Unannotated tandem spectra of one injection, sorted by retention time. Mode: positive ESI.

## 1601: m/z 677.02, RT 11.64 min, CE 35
strong (>30%): 359.15 659.15
medium (5-30%): 257.03 544.93
weak (<5%): 212.16 297.12 313.13 315.20 325.58 340.90 357.86 461.19 485.71 500.14 530.17 571.23 578.15 579.19

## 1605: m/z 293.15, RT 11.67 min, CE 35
strong (>30%): 147.01
medium (5-30%): 129.93 262.99 275.08 276.25
weak (<5%): 197.07 205.11 222.01

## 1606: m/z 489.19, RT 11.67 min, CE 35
strong (>30%): 147.02 184.00 471.15
medium (5-30%): 184.98 343.07 357.13 469.70 470.46 472.24
weak (<5%): 263.24 294.90 343.94 374.05 437.34 444.21

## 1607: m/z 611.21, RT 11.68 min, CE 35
strong (>30%): 291.88 292.89 319.18 380.95 469.62 507.16 513.15 593.43 594.23
medium (5-30%): 183.80 269.01 283.34 303.22 311.14 342.81 367.35 431.01 505.92 520.89 544.88 551.09 554.92

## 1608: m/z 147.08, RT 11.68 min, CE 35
strong (>30%): 129.85

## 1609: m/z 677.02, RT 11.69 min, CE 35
strong (>30%): 359.15 659.02
medium (5-30%): 368.29 421.28 508.21 526.56 541.11 544.83 548.51 579.02 580.39
weak (<5%): 358.02 378.17 422.79 491.23 493.78 529.90 535.89 542.96 578.11 598.84 608.39

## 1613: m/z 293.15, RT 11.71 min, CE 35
strong (>30%): 146.99
medium (5-30%): 275.02 276.20
weak (<5%): 129.44 130.05 205.03 222.20

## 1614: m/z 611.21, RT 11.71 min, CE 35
strong (>30%): 323.05 420.98 512.97
medium (5-30%): 192.93 347.64 365.18 551.28

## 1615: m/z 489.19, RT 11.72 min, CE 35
strong (>30%): 147.05 184.01 185.04
medium (5-30%): 343.06 470.94
weak (<5%): 360.36 390.90

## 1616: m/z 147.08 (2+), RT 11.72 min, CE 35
strong (>30%): 129.88

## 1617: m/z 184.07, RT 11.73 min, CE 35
strong (>30%): 85.87
medium (5-30%): 59.82 124.92
weak (<5%): 70.88 165.93

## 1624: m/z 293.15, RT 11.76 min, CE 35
strong (>30%): 146.93
medium (5-30%): 129.90
weak (<5%): 275.17 276.10

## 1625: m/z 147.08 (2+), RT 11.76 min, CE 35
strong (>30%): 129.91
weak (<5%): 100.91

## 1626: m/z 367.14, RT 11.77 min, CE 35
strong (>30%): 103.97 184.07
medium (5-30%): 198.00

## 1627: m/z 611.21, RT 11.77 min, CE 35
strong (>30%): 318.97 355.16 482.14 486.00 513.09 561.54 563.75
medium (5-30%): 222.10 337.23 351.22 366.89 404.93 465.25 523.51

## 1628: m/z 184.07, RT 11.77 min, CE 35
strong (>30%): 85.87
medium (5-30%): 59.80 124.88
weak (<5%): 70.85 165.89

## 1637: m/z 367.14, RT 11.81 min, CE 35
strong (>30%): 103.90 183.98
medium (5-30%): 197.97
weak (<5%): 308.12

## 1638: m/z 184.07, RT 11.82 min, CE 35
strong (>30%): 85.86
medium (5-30%): 59.82 124.80
weak (<5%): 70.93 166.02

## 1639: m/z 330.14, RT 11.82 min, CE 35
strong (>30%): 184.06
medium (5-30%): 312.03
weak (<5%): 240.07 268.86 286.12

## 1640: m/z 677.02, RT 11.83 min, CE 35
strong (>30%): 541.03 578.40 579.10
medium (5-30%): 473.93 493.31 547.56 617.04 658.49 659.12
weak (<5%): 399.36 419.06 520.27 530.96 543.21 616.06

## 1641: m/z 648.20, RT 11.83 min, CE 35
strong (>30%): 550.09
medium (5-30%): 184.00 307.09 366.94 455.17
weak (<5%): 357.97 388.23 463.07 501.83

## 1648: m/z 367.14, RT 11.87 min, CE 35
strong (>30%): 103.92 184.04
medium (5-30%): 198.00
weak (<5%): 269.11 308.08

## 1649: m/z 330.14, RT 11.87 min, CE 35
strong (>30%): 183.99 312.11
weak (<5%): 240.87 244.21 284.11 286.22 312.97

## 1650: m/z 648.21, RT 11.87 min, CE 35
strong (>30%): 550.04
medium (5-30%): 184.08 244.12 367.13 501.24 525.29 527.37 629.99
weak (<5%): 221.92 388.06 397.24 419.36 440.12 458.29 474.06 501.89 518.18 540.21

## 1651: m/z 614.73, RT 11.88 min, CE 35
strong (>30%): 307.38 359.95 384.26 458.97 469.15 482.11 486.02 495.13 516.19 517.01 525.16
medium (5-30%): 224.17 309.81 319.84 333.61 349.17 364.34 366.94 405.27 412.47 425.51 431.47 453.17 485.28 488.97 491.21 573.03 579.62 595.79 596.95 606.70

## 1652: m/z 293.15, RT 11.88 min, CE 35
strong (>30%): 232.01 276.09
medium (5-30%): 130.91 147.18 147.99 230.04 235.13 239.87 250.05 258.09 259.19 277.13 289.35
weak (<5%): 199.84 203.98 212.07 222.12 238.88 248.06

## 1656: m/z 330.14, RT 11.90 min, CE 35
strong (>30%): 184.03 312.02
medium (5-30%): 286.11 312.86
weak (<5%): 133.09 200.19 252.40 270.26 284.16

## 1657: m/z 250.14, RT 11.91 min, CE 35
strong (>30%): 96.87 135.97 232.07
medium (5-30%): 105.99 118.90 169.93 172.19 174.06 203.69 213.72 222.06 226.91 233.12
weak (<5%): 87.95 114.06 117.82 142.14 142.82 146.91 176.00 206.14 209.09 220.06 225.05

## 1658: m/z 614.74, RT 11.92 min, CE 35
strong (>30%): 296.03 432.06 477.45 482.01 495.15 516.08 516.92 596.93
medium (5-30%): 222.08 245.18 272.17 292.83 313.30 350.15 358.00 363.94 383.94 397.00 405.06 421.51 434.98 442.42 446.19 467.84 468.91 481.00 486.79 511.00 569.86 572.55 582.84 596.31
weak (<5%): 319.90 389.76 426.15 482.85

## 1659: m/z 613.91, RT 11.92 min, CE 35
strong (>30%): 295.91 328.15 516.04 564.40 566.64 596.02
medium (5-30%): 205.90 270.96 294.02 308.43 313.22 355.01 379.98 431.24 432.82 449.86 451.34 458.16 459.41 466.59 467.74 478.46 481.05 494.03 509.10 514.79 526.04 542.94 554.12 577.14 595.18

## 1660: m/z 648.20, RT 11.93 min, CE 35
strong (>30%): 184.08 367.11 500.97 501.81 550.10
medium (5-30%): 268.08 312.60 329.60 340.17 388.34 429.20 445.09 447.40 486.00 513.90 514.56 516.02 524.91 557.80 630.20
weak (<5%): 443.30

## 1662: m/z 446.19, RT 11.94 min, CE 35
strong (>30%): 284.13 310.92 348.19 428.13 428.89
medium (5-30%): 180.95 211.98 221.90 239.05 272.04 288.33 299.01 315.37 321.94 325.96 336.92 343.83 348.88 357.40 402.11 410.31 436.83

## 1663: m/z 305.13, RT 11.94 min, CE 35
strong (>30%): 287.10
weak (<5%): 186.07

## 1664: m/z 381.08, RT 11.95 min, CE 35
strong (>30%): 363.11
medium (5-30%): 119.98 233.10 234.08 260.87 275.83 283.13 308.42 320.80 336.97
weak (<5%): 139.85 210.98 219.15 230.77 235.14 243.58 260.19 262.11 302.86 307.53 309.40

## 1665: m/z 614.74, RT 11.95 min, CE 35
strong (>30%): 296.06 494.97 516.12 517.06
medium (5-30%): 293.14 307.39 319.91 335.27 424.03 443.10 452.67 454.49 467.85 481.03 484.10 492.23 498.80 511.18 551.99
weak (<5%): 202.89 350.27 360.27 396.95 422.26 451.99 457.13 479.20 485.28 491.24 513.44 526.61 555.19 596.31 597.37

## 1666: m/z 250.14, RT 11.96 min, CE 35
strong (>30%): 135.96 232.03
medium (5-30%): 96.83 129.92 134.02 146.85 160.94 168.07 170.00 172.05 180.14 189.92 194.10 201.70 204.05 213.97 233.21
weak (<5%): 106.03 125.95 137.92 160.02 165.93 173.91 183.94 196.12 222.11

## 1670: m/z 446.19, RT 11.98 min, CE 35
strong (>30%): 198.01 284.18 348.10 348.82 388.96 429.01
medium (5-30%): 163.96 167.46 181.28 201.33 226.06 244.10 248.30 262.10 310.66 316.97 323.87 343.02 368.28 373.95

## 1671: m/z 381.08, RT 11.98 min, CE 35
strong (>30%): 119.99 260.92 291.18 321.07 363.07
medium (5-30%): 121.01 229.96 234.22 243.02 246.56 247.92 261.85 272.61 275.96 278.05 283.14 290.38 310.39 327.11 336.20 337.43 345.18 361.10
weak (<5%): 195.13 216.58 218.82 219.44 243.99 253.02 269.43 309.20 318.98 335.39

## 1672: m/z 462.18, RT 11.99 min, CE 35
strong (>30%): 162.89 271.00 288.80 306.83 324.87 342.88 430.30 431.38 444.25 445.15
medium (5-30%): 143.12 145.02 180.66 193.11 201.15 207.21 214.97 233.62 259.12 290.02 299.74 330.09 331.47 347.35 364.40 401.97 408.56
weak (<5%): 126.90 252.21 273.09 283.01 301.24 306.05 392.46

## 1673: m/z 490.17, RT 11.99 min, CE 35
strong (>30%): 147.98
weak (<5%): 357.01 392.30 473.20

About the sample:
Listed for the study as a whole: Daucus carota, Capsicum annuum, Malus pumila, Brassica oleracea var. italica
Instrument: LTQ-FT (Thermo Fisher Scientific)
Run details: isolate: KDRI2022_SE62_KP008; organism: Capsicum annuum; tissue: fruit
Data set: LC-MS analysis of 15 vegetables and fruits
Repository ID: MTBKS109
